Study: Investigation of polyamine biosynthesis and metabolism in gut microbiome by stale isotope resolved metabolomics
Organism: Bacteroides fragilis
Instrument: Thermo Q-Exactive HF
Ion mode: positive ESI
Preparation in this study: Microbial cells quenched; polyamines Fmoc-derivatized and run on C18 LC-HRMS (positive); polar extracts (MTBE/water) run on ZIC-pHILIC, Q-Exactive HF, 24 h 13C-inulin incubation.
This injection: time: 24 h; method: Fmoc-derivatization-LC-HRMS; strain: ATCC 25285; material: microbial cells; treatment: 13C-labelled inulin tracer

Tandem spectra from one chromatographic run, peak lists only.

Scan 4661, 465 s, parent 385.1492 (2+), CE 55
      m/z intensity
-------------------
  84.0816         2
  97.0083         2
 102.0920         2
 108.0241         1
 123.1172         1
 134.0394         3
 136.0553         2
 138.0344        10
 145.0497         1
 162.0079         1
 162.0344         3
 163.0300         1
 163.0662         1
 178.0779        53
 179.0859       100
 180.0450         8
 180.0891        21
 181.0929         2
 189.0455         2
 207.0557        10
 227.0348         1
 229.0504         2
 264.1036         1
 265.0863         5
 280.0975         1
 282.1128        16
 283.0970         9
 290.0824         1
 300.1233         9
 305.1291         2
 306.1141         1
 308.0921         6
 326.1028        11
 331.1087         2
 344.1129         1
 349.1191         1

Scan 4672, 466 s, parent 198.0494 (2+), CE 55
      m/z intensity
-------------------
  56.9656        13
  67.0550         7
  70.0660        15
  72.0817         8
  74.0972         8
  78.9978        11
  84.0452         8
  84.0815        17
  91.0549         9
  95.0862        12
  97.0081        44
  98.0606         9
 100.0762         7
 106.9924        26
 124.1123         9
 125.0029        55
 130.0084         8
 131.9973         7
 141.0700        20
 148.0186        11
 150.0076         8
 152.0624        41
 153.0702       100
 154.0736        16
 156.9745        11
 169.0653        13
 171.0443         9
 174.0250        15
 174.9850        80
 176.0138        37
 178.0779        29
 179.0859        40
 180.0892        10
 194.0245        11
 304.8601         9
 304.8812        25

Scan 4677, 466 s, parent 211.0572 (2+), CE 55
      m/z intensity
-------------------
  55.0551         1
  56.9656        27
  67.0550         2
  69.0707         1
  70.0659         5
  81.0706         3
  85.9920         2
  86.0971         2
  95.0861         4
  97.9920         2
  98.0607         2
 104.0024         1
 109.1017         2
 113.9868         2
 118.0180         1
 125.0713         2
 126.0745         1
 130.0179         2
 131.9969         4
 132.0336         2
 150.0076        28
 154.9075         2
 165.0703         2
 168.0181        12
 169.0767         1
 173.0235         5
 176.0236         2
 178.0779        59
 179.0859       100
 180.0891        19
 181.0924         1
 193.0652         2
 193.0766         2
 197.9501         1
 304.8615         1
 304.8829         2

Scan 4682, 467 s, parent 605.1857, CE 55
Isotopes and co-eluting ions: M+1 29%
      m/z intensity
-------------------
  70.0659         2
  74.0244         1
  97.0081         3
 102.0558         1
 104.0291         2
 108.0241         3
 118.0084         7
 120.0239         9
 122.0396        30
 123.0235         4
 131.0398        13
 133.0555         3
 134.0396         1
 136.0187         7
 143.0398         9
 145.0554         3
 159.0348         2
 161.0503         6
 162.0346         1
 166.0293        10
 177.0452         4
 177.0701         1
 178.0779        49
 179.0617         6
 179.0859       100
 180.0892        22
 181.0924         4
 187.0299         1
 189.0454         1
 205.0404         2
 283.0972         2
 304.8713         2
 308.0923         1
 326.1033         2

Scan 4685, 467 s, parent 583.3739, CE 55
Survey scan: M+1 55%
      m/z intensity
-------------------
  56.0504         6
  57.0708         4
  61.0014         5
  69.0706         5
  70.0660        20
  71.0838         3
  75.1015         3
  81.0706         4
  84.0815         5
  86.0971         3
  90.0422         4
 101.9293         4
 178.0779        62
 179.0860       100
 180.0895        17
 240.2698         4
 250.8758         4
 256.2640        12
 268.2635         5
 315.9350         4
 368.7836         4
 435.4502         4

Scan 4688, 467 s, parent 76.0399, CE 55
      m/z intensity
-------------------
  55.6524         9
  58.0296        13
  61.2435        12
  64.1502        10
  65.6439        11
  65.6719        14
  67.9808         9
  73.8018         9
  74.1783        10
  76.0401       100

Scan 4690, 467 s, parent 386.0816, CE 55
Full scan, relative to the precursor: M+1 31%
      m/z intensity
-------------------
  56.9656         2
  70.0660         2
  81.0707         1
  97.0083         2
  99.0446         1
 120.0239         2
 138.0344         6
 144.0334         1
 146.0032         1
 146.0716         3
 164.0136         1
 178.0780        70
 179.0861       100
 180.0893        19
 181.0927         2
 189.0455         1
 207.0562         3
 227.0347         1
 229.0500         1
 241.0506         1
 247.0608         2
 264.1036         1
 265.0866         4
 282.1131         7
 283.0969         5
 283.1149         2
 300.1228         4
 304.8797         3
 305.1296         2
 308.0926         4
 326.1027         4

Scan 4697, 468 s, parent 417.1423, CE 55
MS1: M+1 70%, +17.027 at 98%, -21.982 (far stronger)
      m/z intensity
-------------------
  60.9641         2
  65.9066         2
  65.9178         2
  70.0659         5
  81.0706         3
  84.0814         3
  99.0448         2
 114.0554         7
 124.0809         2
 145.0498         2
 145.0804         2
 165.0703         5
 165.9320         2
 178.0779        54
 179.0858       100
 180.0894         7
 200.0922         2
 274.0054         2
 304.8671         2

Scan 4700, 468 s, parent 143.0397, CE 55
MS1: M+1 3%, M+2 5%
      m/z intensity
-------------------
  51.9276         7
  60.9872        15
  61.0914         7
  65.9374         7
  65.9669         7
  78.9977        27
  84.9603        21
  97.0082       100
 120.0240        92
 138.0342        96

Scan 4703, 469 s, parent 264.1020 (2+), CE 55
      m/z intensity
-------------------
  56.9656         4
  61.0585         1
  81.0707         2
  91.0669         1
 120.0811         4
 156.0337         2
 165.0701         8
 174.0439         1
 177.0701         2
 178.0780        65
 179.0860       100
 180.0891        15
 184.0283         2
 203.1436         2
 207.0445         2
 219.1743        11
 223.0400         1
 229.0498         5
 241.0497         9
 259.0607         5
 262.0865         4
 264.1027         3
 271.0960         2
 278.0810         4
 280.0974         9
 282.1128        33
 283.0979         3
 283.1162         3
 296.0925         2
 298.1086         3
 300.1233        14
 301.1266         2
 305.1289         4
 323.1389         2
 326.1031         2
 493.0924         1

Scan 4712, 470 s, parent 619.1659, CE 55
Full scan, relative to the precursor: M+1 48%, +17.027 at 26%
      m/z intensity
-------------------
  56.9656         4
  97.0082         5
 108.0241         4
 118.0083        25
 119.0162         3
 119.0400         2
 120.0240         9
 131.0399        38
 136.0187        21
 143.9971         3
 147.0346         5
 159.0349         2
 162.0076         4
 165.0453         2
 175.0297         2
 175.9869         6
 176.0136         4
 177.0702         1
 178.0780        57
 179.0859       100
 180.0892         8
 190.0025         2
 193.9976         3
 241.0538        10
 253.0536         2
 255.0330         4
 259.0645         3
 265.0860         2
 271.0649         3
 273.0436        10
 283.0971         4
 291.0541         2
 296.0595         1
 304.8787         2
 308.0923         2
 326.1016         2

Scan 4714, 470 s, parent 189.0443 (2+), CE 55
      m/z intensity
-------------------
  56.9656        38
  72.9604         2
  74.9760         3
  84.0814         6
  85.9920         3
 113.9866         7
 129.1024         1
 130.0864         1
 131.9970         7
 150.0075        30
 168.0181        10
 173.0236         4
 177.0703         2
 178.0779        62
 179.0859       100
 180.0890        18
 191.0340         1
 202.2220         2
 202.2339         2
 304.8618         1

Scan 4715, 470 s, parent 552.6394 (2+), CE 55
      m/z intensity
-------------------
 153.9816         2
 171.9919        22
 177.0701         2
 178.0779        59
 179.0858       100
 180.0891        14
 190.0025        42
 191.0062         2
 195.0078         4
 208.0129         5
 213.0185         5
 241.0539         4
 255.0329         2
 259.0643         1
 273.0435         6
 291.0542         1

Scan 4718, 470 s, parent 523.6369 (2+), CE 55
      m/z intensity
-------------------
  84.0815         1
  86.0607        11
  86.0971         6
 132.0657        14
 171.9919         8
 175.9869         3
 178.0779        43
 179.0857       100
 180.0890        10
 190.0024        16
 193.9971         2
 195.0077         1
 208.0132         2
 213.0186         2
 241.0538         5
 253.0538         3
 255.0328         2
 259.0641         2
 271.0642         2
 273.0434         5
 291.0547         1
 336.0542         1
 354.0642         2

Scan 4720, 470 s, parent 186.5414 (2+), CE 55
      m/z intensity
-------------------
  55.0551         5
  65.8985         4
  65.9269         3
  68.6328         3
  70.0659         3
  71.4259         3
  72.0453         3
  78.9978        16
  83.0861         3
  88.0222        21
  88.4906         3
  97.0082        62
  98.0607         3
 106.9925        17
 109.0525         5
 120.0238        11
 121.0079        19
 125.0028        19
 136.0186         4
 139.0182        19
 144.0238         4
 144.0813         3
 145.1012         4
 148.0187        19
 160.0188        28
 166.0290         3
 176.0136       100
 177.0176         3
 178.0292         4
 179.0854         6
 183.0347         6
 194.0241        33
 199.0297        17
 202.5385        20
 204.0085        22
 304.8654        10

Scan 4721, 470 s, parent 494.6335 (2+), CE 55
      m/z intensity
-------------------
  70.0659         2
  84.0814         1
 150.0077         2
 171.9918         4
 175.9869         6
 176.0140         3
 178.0779        54
 179.0858       100
 180.0891        11
 190.0025        12
 193.9976         4
 194.0251         1
 208.0133         4
 213.0185         1
 223.0441         1
 241.0538         7
 253.0538         6
 255.0333         3
 259.0642         2
 263.0817         5
 264.0695         1
 271.0287         1
 271.0643         5
 273.0435         9
 291.0550         2
 324.0554         2
 336.0543         4
 350.0704         1
 354.0654         6
 377.0822         1

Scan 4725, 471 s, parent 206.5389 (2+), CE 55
      m/z intensity
-------------------
  50.5032        20
  56.9657        24
  57.9993        20
  58.1089        21
  59.9912        23
  65.3155        21
  65.3345        21
  65.3924        25
  65.3995        21
  67.0549        23
  70.8827        27
  80.4348        23
  81.0705        23
  82.1828        21
  91.0550        32
  95.0862        41
 102.4412        23
 105.0341        23
 105.0703        76
 115.8237        20
 116.0536        24
 124.4757        23
 146.2058        20
 150.0266        31
 178.0785       100
 179.0495        56
 179.0858        79
 183.4273        21
 192.1043        20
 197.8082        23
 204.3141        49
 204.3255        78
 204.7005        22
 266.5448        24
 304.8785        46
 350.8529        21

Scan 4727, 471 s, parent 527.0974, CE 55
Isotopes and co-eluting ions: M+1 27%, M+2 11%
      m/z intensity
-------------------
  56.9656        94
  70.0659         2
  71.9765         4
  74.9761         2
  84.0816         2
  86.0608         3
  86.0972         3
  97.9921         1
 146.9966         2
 153.9817         3
 168.0958         1
 171.9919        44
 178.0780        22
 179.0860        42
 180.0893        10
 181.0923         2
 190.0025       100
 191.0065         2
 195.0081         8
 204.0180         1
 208.0132        17
 213.0185        13
 231.0290         1
 241.0538         9
 255.0330         2
 259.0647         3
 271.0274         1
 273.0437        10
 291.0543         3
 457.7962         1

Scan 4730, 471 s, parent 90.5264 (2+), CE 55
      m/z intensity
-------------------
  51.5221        13
  52.2123        13
  56.9657        44
  65.0394        18
  65.8949        13
  65.9354        13
  65.9749        17
  65.9862        22
  65.9881        15
  65.9901        13
  66.0430        13
  68.6190        15
  68.6552        16
  68.9530        52
  71.4322        11
  72.9380        14
  74.4398        13
  74.5242        12
  75.7202        13
  77.6012        15
  81.4324        14
  87.0047        45
  92.7843        13
  96.5315        16
  96.6467        14
 105.0419        13
 113.9641       100
 131.9745        27
 160.0158        14
 164.0799        14
 176.9643        13

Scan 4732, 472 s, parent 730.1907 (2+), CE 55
      m/z intensity
-------------------
 153.9812         2
 171.0442         3
 171.9919        27
 172.0283         3
 177.0700         1
 178.0779        61
 179.0858       100
 180.0891        11
 189.0548         3
 190.0025        44
 191.0061         1
 195.0079         4
 208.0132         4
 213.0185         4
 241.0538         5
 255.0329         2
 259.0643         2
 271.0641         1
 273.0434         7
 291.0546         2
 304.8717         2

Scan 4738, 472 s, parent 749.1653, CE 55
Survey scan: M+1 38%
      m/z intensity
-------------------
  56.9656       100
  72.0815         1
  74.9760         1
  97.9919         2
 127.0867         2
 146.9967         2
 153.9812         3
 171.9918        48
 178.0779        14
 179.0857        25
 180.0892         2
 190.0024        82
 191.0058         2
 195.0078        12
 208.0130         6
 213.0184        10
 223.0430         2
 236.0345         1
 241.0536        14
 255.0329         6
 259.0642         4
 264.0695         2
 271.0277         2
 273.0434        16
 291.0544         4
 296.0594         2

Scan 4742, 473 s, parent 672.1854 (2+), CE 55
      m/z intensity
-------------------
 120.0811         1
 165.0700         1
 171.9919         7
 175.9869         6
 176.0135         3
 178.0779        54
 179.0859       100
 180.0891        13
 190.0025        16
 193.9977         3
 195.0080         1
 203.0709         1
 203.6666         2
 208.0135         3
 213.0184         2
 223.0436         1
 229.0502         1
 241.0538         6
 253.0535         4
 255.0332         2
 259.0649         2
 271.0638         4
 273.0437         7
 291.0539         2
 294.0789         1
 304.8727         2
 322.0716         2
 324.0545         1
 336.0542         4
 340.0824         1
 354.0650         6
 355.0680         1
 377.0813         2
 409.1766         1
 435.1557         2

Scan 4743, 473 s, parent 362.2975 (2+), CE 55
      m/z intensity
-------------------
  55.0550         3
  57.0707        18
  58.0659        16
  62.0608         4
  67.0550         7
  69.0706         4
  71.0862         5
  81.0706        30
  84.0814        21
  85.0655        13
  85.1017         3
  88.0762         5
  95.0860         8
  99.0445         5
 101.0239         3
 102.0919        41
 123.0555         5
 123.1171        20
 140.1437         9
 145.0497        33
 162.0762         5
 165.0702         3
 178.0778        36
 179.0858       100
 180.0892        11
 202.1077        37
 202.2499         6
 202.2618         8
 270.2792         5
 283.2634        60
 284.2668        12
 299.3142         3
 304.8763         9
 324.2171         3
 340.3208        11
 341.3255         5

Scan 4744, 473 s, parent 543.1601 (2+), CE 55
      m/z intensity
-------------------
  84.0813         1
 115.0868         1
 145.0496         1
 153.9817         1
 154.0175         2
 171.0443         7
 171.9919        10
 172.0284         4
 177.0699         1
 178.0779        57
 179.0858       100
 180.0891        14
 187.0758         1
 189.0549         6
 190.0025        27
 190.0389         1
 195.0080         2
 208.0131         8
 212.0711         1
 213.0184         4
 233.0449         1
 241.0541         3
 255.0304         1
 259.0643         1
 271.0641         1
 273.0432         3
 294.0404         1
 304.8631         2
 304.8850         1
 312.0505         4
 330.0612         1
 350.0711         1
 363.1017         2

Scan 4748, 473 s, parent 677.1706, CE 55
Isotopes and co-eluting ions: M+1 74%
      m/z intensity
-------------------
  56.9656         3
  70.0659         4
  78.9979         1
  84.0815         2
  97.0082         8
 108.0240         1
 118.0082         3
 120.0238         2
 136.0187         3
 139.0183         2
 143.9971         3
 148.0188         2
 160.0186         5
 162.0075         7
 165.0701         3
 171.9924         1
 175.0296         6
 176.0136        42
 178.0779        52
 179.0858       100
 180.0810         3
 180.0892        11
 187.0297         9
 190.0023         3
 194.0242        14
 199.0295         6
 205.0404         3
 215.0244         7
 217.0402         2
 233.0349         5
 241.0541         3
 255.0331         2
 259.0643         1
 273.0441         3
 304.8582         1
 304.8795         4

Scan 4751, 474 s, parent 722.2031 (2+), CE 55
      m/z intensity
-------------------
 165.0701         3
 171.9921         2
 174.0249        12
 176.0138         3
 177.0701         1
 178.0779        47
 179.0857       100
 180.0891        14
 185.0411         1
 187.0296         3
 190.0024         3
 192.0353         4
 197.0410         1
 283.2630         3

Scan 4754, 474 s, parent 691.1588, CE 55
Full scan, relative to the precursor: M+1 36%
      m/z intensity
-------------------
  56.9656        53
  70.0659        17
  84.0815         5
  97.0081         4
 171.9918        27
 175.9868        36
 176.0135        38
 178.0779        53
 179.0858       100
 180.0891        10
 190.0024        42
 193.9974        23
 194.0240        11
 195.0083         5
 199.0027         4
 199.0296         6
 203.0244        24
 213.0185         6
 223.0432         8
 231.0192         6
 241.0536        55
 253.0535        14
 255.0192        15
 255.0333        20
 259.0643        15
 264.0698         9
 271.0285         7
 271.0644        15
 273.0294        23
 273.0438        60
 274.0463         4
 291.0541        12
 296.0424         5
 296.0620         6
 336.0540         5
 354.0656         5

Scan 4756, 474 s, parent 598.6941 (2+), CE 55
      m/z intensity
-------------------
  84.0813         1
 125.0713         3
 171.9919         6
 177.0701         1
 178.0779        57
 179.0858       100
 180.0892        12
 190.0024        10
 202.8059         2
 208.0130         2
 209.1284         4
 213.0184         1
 229.0496         3
 241.0535         2
 265.0862        11
 266.0900         1
 273.0435         2
 282.1129         3
 283.0968        22
 284.1002         2
 290.0813         2
 300.1234         1
 301.1073         2
 304.8813         1
 306.1127         2
 308.0920        18
 309.0954         2
 326.1025        21
 327.1061         3
 331.1082         3
 349.1186         3
 456.1602         3
 474.1698         2

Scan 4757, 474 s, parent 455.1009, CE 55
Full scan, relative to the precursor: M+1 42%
      m/z intensity
-------------------
  56.9657         4
  70.0658         1
  72.0815         1
  84.0815         1
  97.0081         3
 100.0760         1
 121.0080         1
 136.0186         1
 139.0182         2
 148.0187         1
 158.0039         2
 160.0187         5
 162.0076         2
 171.9919         1
 175.0298         9
 176.0136        68
 177.0174         2
 177.0699         1
 178.0294         1
 178.0779        55
 179.0858       100
 180.0891        14
 187.0297        11
 190.0025         8
 193.0401         2
 194.0242        19
 199.0297         9
 205.0403         5
 208.0128         1
 213.0188         1
 215.0245        11
 217.0403         1
 233.0350         9

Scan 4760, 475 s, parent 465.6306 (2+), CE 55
      m/z intensity
-------------------
  70.0660         3
  84.0815         3
  86.0607         3
  86.0970         2
 131.0818         2
 150.0077         5
 154.9077         2
 168.0186         2
 170.0493         2
 175.9867         8
 178.0779        35
 179.0858       100
 180.0808         2
 180.0889        13
 187.0756         3
 188.0596         4
 189.0183         2
 193.9973         3
 203.3856         1
 205.0865         1
 207.1373         2
 213.0547         5
 231.0656        13
 241.0540         7
 249.0759         3
 253.0536         4
 255.0337         2
 259.0645         3
 270.0765         3
 271.0644         4
 273.0436         9
 291.0544         2
 324.0547         3
 336.0551         4
 354.0647         6
 856.5543         1

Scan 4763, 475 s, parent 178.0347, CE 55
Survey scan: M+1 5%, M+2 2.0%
      m/z intensity
-------------------
  73.0291        93
 101.0238       100
 176.0621        96

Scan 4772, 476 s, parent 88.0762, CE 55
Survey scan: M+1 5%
      m/z intensity
-------------------
  60.0089         1
  70.0660         1
  88.0763       100

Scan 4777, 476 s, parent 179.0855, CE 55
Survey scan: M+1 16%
      m/z intensity
-------------------
 177.0705         2
 179.0860       100

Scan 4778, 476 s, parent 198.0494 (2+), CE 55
      m/z intensity
-------------------
  56.9657         4
  60.9873         3
  66.0819         2
  70.0658        16
  78.9978         9
  91.0546         3
  97.0081        27
 114.0553         4
 115.0541         3
 116.0710         4
 118.9617         3
 120.0239         4
 121.0078        13
 124.0761         8
 125.0028         2
 131.9971         3
 139.0183        14
 139.0868         7
 141.0703         4
 148.0187        15
 150.0077         3
 152.0622         5
 153.0700        22
 166.0295         4
 170.0814        10
 174.0250        23
 175.0260         5
 176.0137       100
 178.0780        12
 179.0859        19
 184.0993         3
 190.0025         3
 192.0353         6
 194.0242        26
 202.6937        16
 304.8768        10

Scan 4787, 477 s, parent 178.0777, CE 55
      m/z intensity
-------------------
 101.0238         1
 152.0622         1
 176.0623         1
 178.0777       100

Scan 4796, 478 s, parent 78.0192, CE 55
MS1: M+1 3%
      m/z intensity
-------------------
  52.3474        13
  56.4776        14
  62.1650        13
  63.1773        14
  65.9156        14
  68.5777        13
  68.5927        12
  70.5781        12
  74.4303        13
  75.8169        12
  78.0193       100

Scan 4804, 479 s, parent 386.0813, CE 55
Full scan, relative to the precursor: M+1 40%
      m/z intensity
-------------------
 102.0921         3
 120.0240         2
 135.8972         2
 146.0026         4
 146.0714        11
 165.0703         6
 178.0780        58
 179.0858       100
 180.0890         8
 223.1722         3
 227.0594         2
 248.0070         2
 282.9565         2
 290.0841         3
 299.3444         2
 304.8727        10
 317.6758         2
 376.3008         3

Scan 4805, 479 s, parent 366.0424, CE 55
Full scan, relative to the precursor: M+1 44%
      m/z intensity
-------------------
  55.0551         1
  72.0816         2
  72.9380         1
  84.0815         2
  90.9483         2
 126.0913         2
 134.0602         6
 140.0712         2
 152.0707         8
 165.0702        29
 177.0703         2
 178.0780        59
 179.0860       100
 180.0810        34
 180.0893         9
 181.0649         3
 191.0855         2
 192.0811        10
 204.0808         2
 232.0764         2
 234.0914         3
 239.0158         4
 252.0108         2
 252.9943         3
 254.0269         5
 264.0109         3
 266.0269         4
 266.1081         3
 268.0056         6
 268.1236         2
 268.9900         4
 271.0050         2
 282.0219         2
 308.0364         2
 320.0000         1
 322.0161         2

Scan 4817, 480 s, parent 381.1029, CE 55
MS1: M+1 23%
      m/z intensity
-------------------
  78.9977         2
  97.0081         5
 108.0241         1
 110.0717         5
 118.0084         7
 120.0242         1
 136.0188        10
 154.0293         1
 156.0771         1
 159.0348         1
 176.0138         2
 177.0704         1
 178.0779        37
 179.0858       100
 180.0895        10
 181.0929         2
 204.0093         1

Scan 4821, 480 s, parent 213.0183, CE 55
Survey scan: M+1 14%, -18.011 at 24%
      m/z intensity
-------------------
  56.9657       100
  70.0660         1
  71.9765         7
  72.9379         2
  74.9762         2
  89.9644         2
  90.9484         1
  97.0082         2
  97.9920         2
 104.9086         2
 116.0025         1
 128.9865         2
 141.0339         1
 152.0626         2
 153.9822         1
 158.0492         3
 165.0702        21
 166.0733         5
 167.0865         3
 171.9920        12
 176.0605         4
 177.0702         3
 178.0782        25
 179.0862        34
 180.0892         9
 183.0448         2
 185.0603         1
 187.0756         6
 190.0026        41
 194.0802         1
 195.0083         2
 203.1716         3
 205.0869         2
 208.0132        11
 213.0185         6
